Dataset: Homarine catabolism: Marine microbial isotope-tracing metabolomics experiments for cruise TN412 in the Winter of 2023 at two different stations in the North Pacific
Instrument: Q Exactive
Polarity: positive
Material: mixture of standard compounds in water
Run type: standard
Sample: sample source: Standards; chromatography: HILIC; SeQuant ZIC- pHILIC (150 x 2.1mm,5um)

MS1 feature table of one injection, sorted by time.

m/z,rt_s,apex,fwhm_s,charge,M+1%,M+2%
72.081,318,1.4e5,55,-,-,-
136.145,318,9.1e4,16,-,-,-
160.062,318,8.3e4,21,-,-,-
110.097,318,8.2e4,78,-,-,-
347.150,318,8.0e4,17,-,-,-
473.396,318,6.0e4,18,-,-,-
431.100,319,2.6e5,23,-,-,-
109.051,319,7.5e4,23,-,-,-
177.088,319,6.7e4,16,-,-,-
215.088,319,5.6e4,31,-,-,-
213.094,319,4.4e4,55,-,-,-
135.651,320,8.5e4,18,-,-,-
112.175,320,5.6e4,16,-,-,-
112.421,320,4.9e4,26,-,-,-
124.026,320,4.2e4,6,-,-,-
444.096,321,9.9e4,23,-,-,-
111.092,321,7.2e4,45,-,-,-
84.045,321,4.3e4,20,-,-,-
130.086,321,3.5e4,11,-,-,-
112.062,322,7.6e4,9,-,-,-
94.046,322,6.8e4,12,-,-,-
75.100,323,4.3e4,7,-,-,-
158.044,324,8.3e4,22,-,-,-
522.099,324,7.0e4,14,-,-,-
135.978,324,5.3e4,11,-,-,-
127.087,324,5.1e4,18,-,-,-
105.074,324,4.2e4,9,-,-,-
279.159,324,3.3e4,13,-,-,-
94.041,326,5.9e4,15,-,-,-
227.200,326,5.2e4,10,-,-,-
136.180,327,4.1e4,9,-,-,-
172.097,327,3.7e4,20,-,-,-
106.066,327,3.7e4,13,-,-,-
217.089,327,3.3e4,7,-,-,-
492.323,327,3.0e4,8,-,-,-
233.040,327,3.0e4,11,-,-,-
354.051,328,4.5e4,16,-,-,-
249.121,330,1.3e5,16,-,-,-
284.295,330,1.1e5,12,-,-,-
96.081,330,8.7e4,42,-,-,-
198.185,330,5.3e4,15,-,-,-
121.065,330,5.2e4,14,-,-,-
112.200,330,4.1e4,93,-,-,-
94.046,330,3.6e4,15,-,-,-
310.310,330,3.6e4,12,-,-,-
62.061,331,2.2e5,85,-,-,-
341.104,332,4.7e4,10,-,-,-
312.041,332,3.7e4,11,-,-,-
329.280,332,3.4e4,7,-,-,-
65.027,332,2.9e4,8,-,-,-
499.102,333,9.4e4,15,-,-,-
152.047,335,3.3e4,20,-,-,-
75.100,335,3.0e4,8,-,-,-
102.056,336,4.1e4,9,-,-,-
174.113,336,4.1e4,16,-,-,-
126.066,336,3.7e4,7,-,-,-
112.025,336,3.4e4,18,-,-,-
223.097,336,3.3e4,7,-,-,-
97.992,336,3.1e4,6,-,-,-
97.089,337,5.1e4,66,-,-,-
298.097,337,4.1e4,8,-,-,-
241.004,337,4.1e4,12,-,-,-
199.169,337,3.4e4,12,-,-,-
85.077,339,2.5e5,4,-,-,-
334.944,339,4.3e4,69,-,-,-
113.976,339,3.5e4,7,-,-,-
116.071,340,1.8e5,22,-,-,-
93.041,340,8.8e4,21,-,-,-
114.383,340,4.2e4,4,-,-,-
144.928,340,3.9e4,30,-,-,-
325.154,341,7.4e4,20,-,-,-
228.123,341,6.3e4,15,-,-,-
112.051,341,5.6e4,7,-,-,-
352.198,341,4.3e4,13,-,-,-
420.146,341,3.1e4,7,-,-,-
226.180,341,3.0e4,8,-,-,-
249.107,342,1.5e5,16,-,-,-
365.050,342,6.4e4,18,-,-,-
114.131,342,5.8e4,5,-,-,-
112.175,342,5.1e4,22,-,-,-
116.067,342,4.9e4,15,-,-,-
114.002,342,4.5e4,7,-,-,-
234.134,342,3.9e4,10,-,-,-
252.025,342,3.3e4,13,-,-,-
409.104,343,1.3e5,23,-,-,-
113.751,343,4.8e4,20,-,-,-
86.072,343,4.5e4,10,-,-,-
114.383,343,4.4e4,5,-,-,-
125.090,343,3.3e4,8,-,-,-
123.981,343,2.9e4,19,-,-,-
124.025,343,2.8e4,16,-,-,-
477.106,344,1.7e5,15,-,-,-
158.030,344,1.7e5,17,-,-,-
422.100,344,1.0e5,16,-,-,-
114.156,344,3.9e4,15,-,-,-
140.107,345,6.4e4,63,-,-,-
297.049,345,5.3e4,12,-,-,-
107.071,345,4.8e4,47,-,-,-
107.967,345,3.9e4,30,-,-,-
362.092,345,3.3e4,38,-,-,-
199.181,345,3.1e4,6,-,-,-
195.123,346,5.1e4,33,-,-,-
106.065,346,3.8e4,18,-,-,-
112.421,346,3.7e4,23,-,-,-
451.401,347,8.0e4,17,-,-,-
242.223,347,3.6e4,34,-,-,-
97.076,347,2.3e5,4,-,-,-
125.082,347,2.2e5,4,-,-,-
110.072,347,2.1e5,4,-,-,-
101.071,347,2.1e5,4,-,-,-
122.072,347,2.0e5,4,-,-,-
117.066,347,1.1e5,5,-,-,-
151.097,347,1.0e5,6,-,-,-
138.066,347,9.7e4,6,-,-,-
166.098,347,8.5e4,5,-,-,-
109.076,347,6.6e4,10,-,-,-
117.102,347,4.0e4,15,-,-,-
152.022,347,4.0e4,16,-,-,-
114.131,347,3.8e4,7,-,-,-
256.059,347,3.8e4,71,-,-,-
100.040,347,3.3e4,16,-,-,-
164.136,347,3.2e4,38,-,-,-
85.077,348,1.3e5,4,-,-,-
150.027,348,3.1e4,9,-,-,-
216.096,349,4.0e4,25,-,-,-
122.097,349,4.0e4,6,-,-,-
97.040,349,3.2e4,23,-,-,-
420.146,351,4.4e4,36,-,-,-
233.112,351,3.9e4,26,-,-,-
115.095,352,3.5e4,62,-,-,-
67.042,352,3.4e4,33,-,-,-
432.238,352,2.6e4,7,-,-,-
212.074,353,6.9e4,12,-,-,-
171.138,354,3.6e4,12,-,-,-
97.992,354,2.9e4,7,-,-,-
62.061,355,2.3e5,25,-,-,-
114.119,355,1.5e5,81,-,-,-
297.049,355,5.3e4,35,-,-,-
112.050,355,4.1e4,17,-,-,-
252.025,355,3.0e4,12,-,-,-
259.148,356,3.2e4,42,-,-,-
139.123,356,2.9e4,15,-,-,-
66.035,356,2.6e4,5,-,-,-
219.047,357,2.8e4,16,-,-,-
112.025,357,3.6e4,43,-,-,-
98.985,357,3.3e4,14,-,-,-
137.082,358,4.6e4,14,-,-,-
94.046,358,4.2e4,21,-,-,-
329.280,358,3.6e4,37,-,-,-
424.264,358,3.2e4,11,-,-,-
154.086,358,2.6e4,16,-,-,-
383.400,360,5.5e4,88,-,-,-
325.038,360,3.4e4,16,-,-,-
199.181,360,3.1e4,44,-,-,-
122.097,360,2.6e4,12,-,-,-
96.081,361,7.8e4,9,-,-,-
112.421,362,4.3e4,16,-,-,-
159.065,362,2.7e4,6,-,-,-
165.114,363,5.6e4,49,-,-,-
72.045,363,2.6e4,41,-,-,-
105.045,364,4.3e4,6,-,-,-
383.218,365,5.8e4,32,-,-,-
80.948,365,2.8e4,38,-,-,-
144.066,366,1.6e5,27,-,-,-
108.081,366,2.7e4,7,-,-,-
313.176,368,9.9e4,205,-,-,-
241.003,368,3.9e4,47,-,-,-
69.045,368,3.0e4,7,-,-,-
149.082,368,2.7e4,17,-,-,-
252.025,368,2.7e4,19,-,-,-
112.421,369,4.3e4,6,-,-,-
420.932,369,2.6e4,19,-,-,-
304.248,369,2.6e4,6,-,-,-
290.269,370,5.9e4,108,-,-,-
112.051,370,4.3e4,13,-,-,-
105.045,370,3.4e4,9,-,-,-
240.142,371,1.1e5,113,-,-,-
242.158,371,2.6e4,11,-,-,-
343.296,372,5.5e4,9,-,-,-
112.050,372,2.9e4,5,-,-,-
136.087,374,4.9e4,16,-,-,-
474.200,374,3.5e4,7,-,-,-
118.123,374,2.8e4,10,-,-,-
112.076,374,2.7e4,18,-,-,-
65.027,374,2.5e4,7,-,-,-
398.924,375,2.7e4,22,-,-,-
139.123,375,2.6e4,17,-,-,-
114.128,376,3.9e4,66,-,-,-
102.128,376,3.4e4,29,-,-,-
107.061,376,2.7e4,11,-,-,-
115.123,376,2.6e4,12,-,-,-
339.345,377,2.9e5,219,-,-,-
335.158,377,4.9e4,23,-,-,-
341.104,377,4.8e4,48,-,-,-
195.996,378,1.6e5,127,-,-,-
152.082,378,2.9e4,21,-,-,-
170.079,379,3.3e4,11,-,-,-
89.060,379,3.0e4,44,-,-,-
366.373,379,2.9e4,21,-,-,-
338.056,380,4.2e4,54,-,-,-
340.348,380,4.1e4,51,-,-,-
131.118,380,3.7e4,79,-,-,-
96.081,380,8.4e4,58,-,-,-
129.957,380,4.5e4,33,-,-,-
91.042,380,3.6e4,21,-,-,-
96.056,380,2.8e4,16,-,-,-
226.180,382,4.2e4,31,-,-,-
234.134,382,4.0e4,49,-,-,-
69.045,382,3.4e4,20,-,-,-
275.175,383,2.7e4,19,-,-,-
420.932,384,4.4e4,18,-,-,-
256.166,385,5.6e4,69,-,-,-
310.061,385,4.8e4,16,-,-,-
163.075,385,3.8e4,43,-,-,-
171.138,385,3.7e4,33,-,-,-
125.090,385,3.5e4,61,-,-,-
195.088,385,3.2e4,39,-,-,-
398.924,385,2.7e4,10,-,-,-
112.421,386,3.9e4,7,-,-,-
369.135,386,3.6e4,6,-,-,-
91.051,386,3.4e4,66,-,-,-
253.113,386,2.9e4,6,-,-,-
242.223,386,2.6e4,22,-,-,-
421.166,387,4.7e4,15,-,-,-
75.100,387,3.9e4,14,-,-,-
365.207,387,3.9e4,57,-,-,-
257.149,387,3.3e4,17,-,-,-
213.094,387,3.0e4,21,-,-,-
141.102,387,2.7e4,14,-,-,-
139.050,387,2.5e4,15,-,-,-
212.936,387,2.5e4,12,-,-,-
368.115,388,4.2e4,12,-,-,-
158.081,388,3.1e4,30,-,-,-
126.066,389,4.3e4,23,-,-,-
82.066,389,3.6e4,106,-,-,-
97.065,389,2.7e4,18,-,-,-
171.065,390,7.9e4,40,-,-,-
108.056,390,2.8e4,37,-,-,-
160.023,390,2.7e4,15,-,-,-
405.200,391,7.3e4,48,-,-,-
112.421,391,4.8e4,26,-,-,-
325.038,391,3.5e4,22,-,-,-
139.123,391,3.0e4,13,-,-,-
240.170,392,3.3e4,16,-,-,-
102.067,393,1.0e5,12,-,-,-
316.188,394,1.5e5,58,1,27,-
121.072,394,1.5e5,9,-,-,-
398.374,394,1.1e5,13,-,-,-
142.086,394,8.8e4,75,-,-,-
353.936,394,7.4e4,59,-,-,-
153.139,394,4.2e4,54,-,-,-
109.102,394,4.0e4,82,-,-,-
67.042,394,3.3e4,14,-,-,-
112.025,394,2.9e4,47,-,-,-
160.097,394,2.7e4,21,-,-,-
256.264,395,2.4e5,118,-,-,-
311.020,395,1.5e5,14,-,-,-
62.037,395,6.3e4,12,-,-,-
132.102,395,4.1e4,43,-,-,-
216.095,395,3.8e4,32,-,-,-
492.324,395,3.6e4,81,-,-,-
150.027,395,3.6e4,44,-,-,-
355.934,395,3.1e4,20,-,-,-
219.048,396,3.1e4,21,-,-,-
274.122,397,5.4e4,12,-,-,-
236.113,397,3.0e4,50,-,-,-
292.960,398,1.0e5,70,-,-,-
234.097,398,3.4e4,38,-,-,-
93.045,398,3.2e4,22,-,-,-
136.087,399,4.0e4,8,-,-,-
108.081,399,2.9e4,16,-,-,-
227.212,399,2.6e4,12,-,-,-
338.181,400,3.5e4,19,-,-,-
126.066,400,3.5e4,11,-,-,-
97.040,400,2.8e4,30,-,-,-
174.014,400,2.5e4,7,-,-,-
112.062,402,4.8e4,15,-,-,-
112.175,402,6.7e4,9,-,-,-
256.059,402,3.5e4,6,-,-,-
133.086,402,3.0e4,6,-,-,-
135.102,402,2.9e4,15,-,-,-
225.207,403,1.4e5,80,-,-,-
252.967,403,1.2e5,69,-,-,-
131.070,403,5.4e4,23,-,-,-
234.185,403,4.8e4,103,-,-,-
89.108,403,4.4e4,82,-,-,-
259.148,403,4.1e4,10,-,-,-
102.128,403,2.8e4,11,-,-,-
215.164,403,2.6e4,7,-,-,-
358.931,404,7.5e4,39,-,-,-
266.124,404,6.1e4,50,-,-,-
343.136,404,6.0e4,30,-,-,-
360.324,404,5.6e4,56,-,-,-
213.094,404,3.5e4,5,-,-,-
366.212,404,3.5e4,26,-,-,-
217.304,404,3.4e4,22,-,-,-
257.150,404,3.2e4,32,-,-,-
241.003,405,4.0e4,22,-,-,-
163.075,405,3.8e4,28,-,-,-
139.018,405,3.6e4,31,-,-,-
115.076,405,3.5e4,61,-,-,-
199.181,405,3.0e4,14,-,-,-
220.143,406,2.9e5,26,1,12,-
112.050,406,5.3e4,19,-,-,-
233.112,406,3.8e4,50,-,-,-
336.949,406,3.1e4,16,-,-,-
106.066,406,3.0e4,13,-,-,-
385.102,407,4.3e4,43,-,-,-
325.038,407,4.1e4,12,-,-,-
141.113,407,3.6e4,33,-,-,-
217.972,407,3.4e4,7,-,-,-
227.185,407,2.6e4,16,-,-,-
159.065,408,1.1e5,23,-,-,-
240.121,408,4.8e4,14,-,-,-
298.097,408,4.3e4,31,-,-,-
310.310,408,3.7e4,25,-,-,-
297.049,408,3.6e4,43,-,-,-
67.042,408,3.5e4,13,-,-,-
102.092,409,2.3e5,125,-,-,-
339.264,409,6.1e4,11,-,-,-
392.288,410,4.4e4,85,-,-,-
315.301,411,5.4e4,55,-,-,-
198.185,412,5.1e4,68,-,-,-
216.095,412,4.3e4,8,-,-,-
105.045,412,4.3e4,38,-,-,-
186.222,412,3.1e4,21,-,-,-
241.155,412,1.5e5,129,-,-,-
259.148,412,4.1e4,19,-,-,-
366.373,412,3.0e4,24,-,-,-
69.045,412,2.7e4,13,-,-,-
118.123,413,4.0e4,20,-,-,-
147.080,413,3.3e4,40,-,-,-
460.963,413,3.2e4,23,-,-,-
335.978,415,3.1e4,31,-,-,-
106.065,415,2.6e4,24,-,-,-
91.030,416,8.2e4,131,-,-,-
89.080,416,2.6e4,23,-,-,-
298.027,417,8.1e4,33,-,-,-
137.082,418,1.1e5,9,-,-,-
126.066,418,7.9e4,4,-,-,-
151.097,418,6.8e4,4,-,-,-
112.051,418,4.9e4,6,-,-,-
236.113,418,3.9e4,19,-,-,-
149.082,418,3.5e4,16,-,-,-
210.058,419,5.6e4,72,-,-,-
105.045,419,3.8e4,14,-,-,-
97.040,419,3.1e4,28,-,-,-
320.009,420,6.7e4,35,-,-,-
226.053,420,2.7e4,7,-,-,-
228.232,421,4.8e4,33,-,-,-
219.048,421,3.1e4,25,-,-,-
153.139,421,3.1e4,29,-,-,-
101.071,422,2.4e5,4,-,-,-
186.076,422,2.4e5,4,-,-,-
75.056,422,1.9e5,68,-,-,-
87.056,422,1.5e5,4,-,-,-
102.067,422,1.4e5,6,-,-,-
103.087,422,1.3e5,4,-,-,-
89.071,422,1.2e5,4,-,-,-
117.066,422,1.1e5,4,-,-,-
141.066,422,9.6e4,7,-,-,-
128.082,422,7.4e4,8,-,-,-
116.071,422,6.1e4,20,-,-,-
392.288,422,3.4e4,11,-,-,-
72.045,422,3.4e4,23,-,-,-
96.056,422,3.3e4,19,-,-,-
107.967,422,3.1e4,32,-,-,-
198.124,422,2.9e4,9,-,-,-
139.123,422,2.9e4,12,-,-,-
123.056,422,2.8e4,27,-,-,-
193.095,423,1.2e5,95,-,-,-
216.095,423,5.7e4,10,-,-,-
75.100,423,4.6e4,31,-,-,-
60.056,424,3.0e4,44,-,-,-
355.368,424,2.5e4,21,-,-,-
112.421,425,3.0e4,7,-,-,-
160.023,425,2.8e4,31,-,-,-
339.130,425,1.4e5,42,-,-,-
261.121,425,1.3e5,65,-,-,-
169.988,425,2.9e4,19,-,-,-
285.298,426,3.1e4,9,-,-,-
366.212,426,3.1e4,11,-,-,-
381.298,426,2.6e4,28,-,-,-
355.934,426,2.5e4,19,-,-,-
85.077,427,1.6e5,4,-,-,-
223.039,427,2.6e4,18,-,-,-
270.032,431,3.2e4,14,-,-,-
158.154,431,3.0e4,29,-,-,-
250.051,432,7.1e4,30,-,-,-
500.994,432,4.6e4,25,-,-,-
191.111,432,4.3e4,42,-,-,-
88.051,432,3.8e4,92,-,-,-
352.036,435,5.4e4,29,-,-,-
399.109,435,3.0e4,10,-,-,-
389.211,435,2.6e4,13,-,-,-
150.027,436,2.8e4,40,-,-,-
166.035,437,4.8e4,14,-,-,-
160.097,437,3.2e4,30,-,-,-
116.017,437,3.0e4,17,-,-,-
82.014,437,2.6e4,7,-,-,-
